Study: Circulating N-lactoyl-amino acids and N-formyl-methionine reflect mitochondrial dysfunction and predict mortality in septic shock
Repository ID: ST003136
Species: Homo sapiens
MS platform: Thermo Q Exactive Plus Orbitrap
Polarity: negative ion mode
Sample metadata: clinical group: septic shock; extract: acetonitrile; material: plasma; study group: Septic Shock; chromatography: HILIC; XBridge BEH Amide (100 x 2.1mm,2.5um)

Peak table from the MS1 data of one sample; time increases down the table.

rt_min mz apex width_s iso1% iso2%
3.28 142.014 4.9e5 16 - -
3.28 154.881 3.6e5 13 - -
3.28 291.076 2.9e5 10 - -
3.28 328.757 1.6e5 13 - -
3.28 379.001 1.3e5 7 - -
3.28 168.858 1.2e5 14 - -
3.28 177.041 1.0e5 22 - -
3.28 70.030 9.4e4 15 - -
3.28 179.027 6.8e4 9 - -
3.28 384.718 6.0e4 10 - -
3.30 225.065 3.6e5 9 - -
3.30 112.011 2.4e5 12 - -
3.30 112.059 2.1e5 9 - -
3.30 341.027 1.7e5 9 - -
3.30 265.061 1.7e5 14 - -
3.30 226.816 1.7e5 10 - -
3.30 245.061 1.0e5 13 - -
3.30 224.819 9.3e4 12 - -
3.30 96.021 7.8e4 6 - -
3.30 155.021 7.6e4 14 - -
3.30 304.003 7.0e4 5 - -
3.32 152.884 9.3e5 15 - -
3.32 457.200 8.9e5 10 30 -
3.32 150.887 8.4e5 14 - -
3.32 268.801 7.0e5 13 - -
3.32 98.967 6.8e5 13 - -
3.32 263.064 5.5e5 12 - -
3.32 108.902 4.9e5 19 - -
3.32 270.798 4.8e5 14 - -
3.32 217.065 4.5e5 15 - -
3.32 209.032 3.9e5 10 - -
3.32 208.845 3.6e5 14 - -
3.32 212.839 2.6e5 13 - -
3.32 311.071 2.5e5 10 - -
3.32 284.064 2.2e5 16 - -
3.32 377.004 2.0e5 9 - -
3.32 180.055 1.9e5 10 - -
3.32 148.022 1.9e5 8 - -
3.32 286.772 1.9e5 13 - -
3.32 326.760 1.8e5 13 - -
